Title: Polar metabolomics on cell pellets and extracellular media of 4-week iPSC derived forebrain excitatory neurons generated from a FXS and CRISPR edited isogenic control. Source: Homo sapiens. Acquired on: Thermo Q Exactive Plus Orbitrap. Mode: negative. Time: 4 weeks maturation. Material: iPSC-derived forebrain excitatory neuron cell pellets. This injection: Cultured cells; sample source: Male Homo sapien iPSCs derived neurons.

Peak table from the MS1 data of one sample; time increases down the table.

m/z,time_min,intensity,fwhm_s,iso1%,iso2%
249.090,5.22,1.4e5,7,-,-
259.068,5.25,3.1e5,4,-,-
110.071,5.27,5.8e5,33,-,-
226.110,5.27,1.7e5,3,-,-
251.071,5.27,1.5e5,6,-,-
237.064,5.29,1.8e5,8,-,-
230.105,5.32,3.8e5,3,-,-
239.105,5.32,3.3e5,10,-,-
197.069,5.32,3.1e5,28,-,-
152.082,5.34,4.3e5,37,-,-
72.008,5.34,1.4e5,14,-,-
107.043,5.36,1.2e6,11,-,-
154.061,5.36,8.0e5,16,-,-
117.020,5.36,4.5e5,7,-,-
76.987,5.36,2.9e5,7,-,-
174.041,5.36,1.7e5,7,-,-
141.030,5.36,1.7e5,11,-,-
197.058,5.36,1.7e5,24,-,-
207.089,5.36,1.7e5,6,-,-
137.071,5.36,1.5e5,8,-,-
168.041,5.36,1.5e5,7,-,-
189.089,5.36,1.5e5,7,-,-
121.003,5.36,1.4e5,11,-,-
123.030,5.36,1.4e5,8,-,-
235.076,5.37,5.3e5,6,-,-
230.068,5.37,2.0e5,5,-,-
111.055,5.39,8.9e5,13,-,-
122.975,5.39,7.4e5,41,-,-
74.023,5.39,5.8e5,18,-,-
94.003,5.39,5.1e5,7,-,-
76.003,5.39,5.1e5,7,-,-
226.073,5.39,1.9e5,6,-,-
237.057,5.39,1.8e5,4,-,-
97.003,5.39,1.8e5,7,-,-
126.019,5.39,1.8e5,7,-,-
126.030,5.39,1.7e5,11,-,-
128.071,5.39,1.6e5,13,-,-
135.038,5.39,1.5e5,11,-,-
164.057,5.39,1.5e5,6,-,-
237.129,5.39,1.5e5,17,-,-
141.066,5.39,1.5e5,16,-,-
169.097,5.39,1.3e5,14,-,-
236.977,5.39,1.8e5,7,-,-
130.081,5.46,3.7e5,6,-,-
237.115,5.46,3.5e5,6,-,-
393.153,5.46,1.8e5,11,-,-
80.964,5.48,6.4e5,7,-,-
148.043,5.48,6.3e5,6,-,-
237.111,5.48,2.6e5,21,-,-
237.072,5.49,3.2e5,17,-,-
436.166,5.50,4.6e5,16,20,-
253.086,5.50,1.4e5,3,-,-
137.103,5.53,6.6e5,38,-,-
121.028,5.53,6.0e5,64,-,-
126.904,5.53,2.7e5,16,-,-
119.034,5.53,1.7e5,40,-,-
133.065,5.53,1.6e5,51,-,-
259.074,5.53,8.3e5,46,-,-
79.955,5.55,8.7e5,28,-,-
132.090,5.55,3.7e5,20,-,-
131.083,5.55,3.0e5,18,-,-
448.180,5.55,1.8e5,51,18,-
132.093,5.55,1.6e5,18,-,-
237.101,5.56,8.2e5,20,-,-
237.108,5.56,4.7e5,25,-,-
236.977,5.58,2.6e5,7,-,-
299.092,5.58,2.0e5,31,-,-
130.040,5.60,9.7e5,10,-,-
237.210,5.60,2.8e5,15,-,-
130.134,5.60,2.1e5,16,-,-
130.077,5.60,1.5e5,8,-,-
236.970,5.60,1.5e5,8,-,-
478.189,5.60,1.4e5,24,-,-
80.964,5.62,6.7e5,66,-,-
128.071,5.62,2.9e5,33,-,-
136.051,5.65,8.9e5,9,-,-
237.068,5.65,2.6e5,17,-,-
203.092,5.65,2.5e5,18,-,-
130.092,5.67,3.5e5,17,-,-
499.167,5.69,2.1e5,10,-,-
427.103,5.69,1.4e5,13,-,-
441.167,5.69,1.4e5,12,14,-
654.198,5.70,6.9e5,15,29,10
513.147,5.70,1.5e5,20,-,-
429.119,5.74,3.8e5,11,14,-
116.049,5.74,2.6e5,17,-,-
154.057,5.74,2.4e5,17,-,-
458.201,5.74,1.5e5,13,28,11
142.065,5.74,1.3e5,14,-,-
489.035,5.76,3.0e5,7,21,-
124.990,5.76,1.7e5,17,-,-
144.029,5.76,1.4e5,20,-,-
94.003,5.79,4.6e5,6,-,-
463.164,5.79,3.6e5,9,31,-
144.045,5.79,3.5e5,19,-,-
225.089,5.79,3.2e5,5,-,-
76.003,5.79,3.1e5,6,-,-
158.060,5.79,2.9e5,21,-,-
98.035,5.79,2.8e5,7,-,-
104.024,5.79,2.5e5,6,-,-
187.072,5.79,2.4e5,14,-,-
126.019,5.79,1.7e5,26,-,-
229.084,5.79,1.7e5,5,-,-
126.030,5.79,1.6e5,6,-,-
84.044,5.79,1.6e5,26,-,-
232.084,5.79,1.6e5,5,-,-
84.027,5.79,1.5e5,9,-,-
243.100,5.79,1.8e5,6,13,-
226.073,5.79,1.6e5,6,-,-
116.034,5.81,5.8e5,24,-,-
225.064,5.84,4.4e5,13,-,-
93.045,5.84,2.2e5,30,-,-
429.155,5.84,1.6e5,9,28,-
322.069,5.84,1.5e5,10,-,-
417.102,5.86,5.9e5,29,16,-
106.980,5.86,2.5e5,33,-,-
207.545,5.93,4.3e5,36,-,-
136.051,5.96,1.1e6,6,-,-
117.020,5.96,3.3e5,17,-,-
132.039,5.96,1.3e5,7,-,-
438.080,5.98,2.7e5,17,-,-
147.030,5.98,2.6e5,20,-,-
143.035,5.98,2.0e5,12,-,-
106.048,5.98,1.5e5,29,-,-
117.019,6.05,3.3e5,6,-,-
155.045,6.05,3.2e5,27,-,-
151.025,6.10,8.2e5,22,-,-
119.024,6.17,1.2e6,10,-,-
116.024,6.17,1.1e6,12,-,-
161.046,6.17,1.1e6,12,-,-
137.035,6.17,1.1e6,32,-,-
173.083,6.17,1.0e6,12,-,-
125.035,6.17,1.0e6,7,-,-
201.078,6.17,1.0e6,10,-,-
210.078,6.17,9.8e5,12,-,-
214.073,6.17,9.7e5,12,-,-
213.089,6.17,9.6e5,12,-,-
216.089,6.17,9.5e5,12,-,-
158.046,6.17,9.4e5,12,-,-
184.062,6.17,9.3e5,12,-,-
190.073,6.17,9.0e5,12,-,-
164.046,6.17,8.7e5,6,-,-
183.067,6.17,8.4e5,12,-,-
155.035,6.17,8.4e5,10,-,-
135.055,6.17,8.3e5,12,-,-
196.062,6.17,8.3e5,10,-,-
225.089,6.17,8.2e5,3,12,19
152.046,6.17,7.8e5,7,-,-
111.019,6.17,7.6e5,6,-,-
150.030,6.17,7.6e5,12,-,-
96.055,6.17,7.5e5,12,-,-
204.089,6.17,7.5e5,26,-,-
185.083,6.17,7.3e5,12,-,-
89.013,6.17,7.3e5,10,-,-
212.094,6.17,7.3e5,12,-,-
120.019,6.17,7.3e5,7,-,-
161.082,6.17,7.3e5,12,-,-
228.089,6.17,7.2e5,3,-,-
123.019,6.17,7.2e5,7,-,-
147.030,6.17,7.1e5,6,-,-
174.067,6.17,7.1e5,12,-,-
166.061,6.17,7.0e5,7,-,-
200.094,6.17,7.0e5,12,-,-
134.071,6.17,6.9e5,12,-,-
156.056,6.17,6.9e5,12,-,-
159.030,6.17,6.8e5,9,-,-
94.003,6.17,6.7e5,6,-,-
158.035,6.17,6.6e5,6,-,-
188.057,6.17,6.4e5,12,-,-
135.030,6.17,6.4e5,6,-,-
203.093,6.17,6.3e5,12,-,-
200.057,6.17,6.3e5,12,-,-
178.062,6.17,6.3e5,12,-,-
160.062,6.17,6.0e5,6,-,-
169.051,6.17,6.0e5,12,-,-
139.050,6.17,5.8e5,12,-,-
174.078,6.17,5.8e5,12,-,-
243.100,6.17,5.8e5,3,-,-
191.057,6.17,5.7e5,12,-,-
199.062,6.17,5.6e5,12,-,-
205.073,6.17,5.6e5,12,-,-
211.073,6.17,5.6e5,12,-,-
114.019,6.17,5.4e5,6,-,-
119.060,6.17,5.4e5,22,-,-
193.072,6.17,5.2e5,12,-,-
138.030,6.17,5.2e5,12,-,-
230.104,6.17,5.2e5,3,-,-
142.040,6.17,5.2e5,12,-,-
94.029,6.17,5.1e5,12,-,-
164.082,6.17,5.1e5,12,-,-
165.077,6.17,5.1e5,12,-,-
255.100,6.17,5.0e5,3,-,-
151.050,6.17,4.9e5,12,-,-
158.072,6.17,4.8e5,12,-,-
135.067,6.17,4.8e5,12,-,-
191.093,6.17,4.8e5,12,-,-
143.035,6.17,4.7e5,12,-,-
241.084,6.17,4.7e5,3,-,-
185.046,6.17,4.6e5,12,-,-
140.046,6.17,4.6e5,6,-,-
